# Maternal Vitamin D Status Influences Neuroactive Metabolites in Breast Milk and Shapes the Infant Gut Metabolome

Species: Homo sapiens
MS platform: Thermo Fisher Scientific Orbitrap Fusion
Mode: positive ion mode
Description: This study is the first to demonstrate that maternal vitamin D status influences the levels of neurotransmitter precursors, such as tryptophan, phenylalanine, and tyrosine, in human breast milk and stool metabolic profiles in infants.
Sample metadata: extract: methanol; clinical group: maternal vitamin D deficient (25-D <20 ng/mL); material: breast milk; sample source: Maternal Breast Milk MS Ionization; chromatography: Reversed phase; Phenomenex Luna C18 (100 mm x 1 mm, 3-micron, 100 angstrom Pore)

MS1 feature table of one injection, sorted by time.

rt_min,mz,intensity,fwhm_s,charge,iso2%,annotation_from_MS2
28.35,475.3986,3.4e6,2,-,-,
28.35,601.4852,1.0e6,3,1,9,
28.35,498.4152,5.2e5,2,1,5,
28.35,477.4051,1.1e5,3,-,-,
28.40,136.0216,1.7e5,4,-,-,C7H6NS+
28.51,136.0216,1.7e5,7,-,-,
28.53,188.9577,1.0e5,46,-,-,
28.63,136.0216,1.8e5,2,-,-,
28.68,136.0216,1.7e5,3,-,-,
28.74,124.0869,1.8e5,8,-,-,
28.80,136.0216,1.9e5,8,-,-,
28.85,124.0869,1.6e5,2,-,-,
28.89,144.9821,2.0e5,27,-,-,
28.94,124.0869,1.9e5,11,-,-,
29.06,124.0870,1.9e5,3,-,-,
29.21,144.9821,1.9e5,35,-,-,
29.30,475.3990,2.6e6,3,-,-,
29.30,498.4154,4.2e5,5,1,5,
29.30,136.0216,2.5e5,36,-,-,C7H6NS+
29.38,124.0869,2.1e5,8,1,-,
29.44,136.0216,2.3e5,2,-,-,
29.50,124.0869,2.1e5,10,-,-,
29.70,136.0216,2.2e5,12,-,-,C7H6NS+
29.75,136.0216,2.0e5,3,-,-,
29.85,136.0215,1.6e5,3,-,-,
29.87,124.0871,1.4e5,4,-,-,
29.94,144.9821,2.0e5,17,-,-,
29.99,136.0216,2.1e5,8,-,-,
30.02,136.0216,2.0e5,5,-,-,
30.02,124.0869,1.8e5,17,-,-,
30.16,136.0216,1.4e5,3,-,-,C7H6NS+
30.40,144.9822,1.5e5,3,-,-,
30.41,136.0216,2.1e5,6,-,-,C7H6NS+
30.47,136.0216,2.2e5,4,-,-,
30.47,144.9821,1.7e5,9,-,-,
30.58,124.0869,1.9e5,16,-,-,C6H10N3+
30.77,136.0215,2.3e5,4,-,-,
30.86,136.0216,2.3e5,4,-,-,
30.92,498.4154,2.8e5,6,-,-,
30.92,124.0869,2.0e5,7,-,-,
30.96,124.0869,2.1e5,8,-,-,
30.97,601.4854,7.1e5,14,1,6,
30.97,136.0215,2.9e5,6,1,-,C7H6NS+
30.97,144.9821,1.9e5,34,-,-,
31.07,136.0216,2.1e5,6,-,-,C7H6NS+
31.18,136.0216,2.9e5,12,-,-,
31.18,124.0869,2.0e5,2,-,-,
31.22,144.9823,1.2e5,3,-,-,
31.24,124.0869,2.0e5,12,-,-,
31.51,124.0870,1.7e5,2,-,-,
31.51,136.0216,2.2e5,7,-,-,
31.54,144.9822,1.6e5,2,-,-,
31.56,136.0216,2.2e5,3,-,-,
31.60,136.0216,2.1e5,2,-,-,
31.68,476.4024,4.7e5,22,1,9,
31.69,601.4853,9.3e5,7,1,9,
31.69,498.4154,4.1e5,4,1,6,
31.69,457.3888,3.1e5,21,1,-,
31.69,426.3581,2.4e5,11,-,-,
31.69,477.3962,1.2e5,21,1,5,
31.69,338.3417,1.1e5,8,-,-,
31.75,261.1309,1.0e5,39,1,-,
31.76,475.3991,2.0e6,11,-,-,
31.76,124.0869,2.1e5,16,-,-,
31.76,144.9821,2.0e5,26,-,-,
31.92,124.0869,1.9e5,5,-,-,
31.99,124.0869,2.0e5,10,-,-,
32.17,136.0216,2.8e5,12,1,-,C7H6NS+
32.17,124.0869,2.0e5,3,-,-,C6H10N3+
32.27,498.4155,2.5e5,2,1,5,
32.35,124.0869,1.8e5,9,-,-,
32.47,124.0869,2.0e5,13,-,-,
32.47,111.0203,1.0e5,5,-,-,
32.49,136.0216,2.7e5,12,-,-,C7H6NS+
32.70,136.0216,2.6e5,14,-,-,
32.71,601.4855,6.4e5,4,1,9,
32.80,144.9821,1.8e5,9,-,-,
32.83,124.0869,1.9e5,12,-,-,
33.01,601.4855,6.0e5,5,1,9,
33.01,498.4155,2.2e5,4,1,5,
33.01,124.0869,1.7e5,12,-,-,
33.01,144.9821,1.6e5,5,-,-,
33.13,136.0216,1.8e5,2,-,-,
33.19,136.0216,1.7e5,5,-,-,
33.19,498.4156,1.7e5,4,1,-,
33.25,136.0216,1.9e5,4,-,-,
33.25,144.9821,1.3e5,5,-,-,
33.29,136.0217,1.2e5,3,-,-,
33.31,136.0216,1.4e5,4,-,-,
33.45,393.2975,5.7e5,24,1,-,
33.45,498.4156,2.1e5,2,1,-,
33.45,136.0216,1.3e5,6,-,-,
33.50,136.0216,1.1e5,1,-,-,
33.56,136.0216,1.1e5,2,-,-,
33.59,136.0217,1.0e5,3,-,-,
33.85,498.4157,1.3e5,5,-,-,
34.00,371.3150,4.9e6,4,-,-,Di(2-ethylhexyl) adipate; C22H42O4 [M+H]+
34.00,601.4857,8.6e5,7,1,8,
34.00,475.3996,8.5e5,8,-,-,
34.00,498.4156,2.0e5,4,1,5,
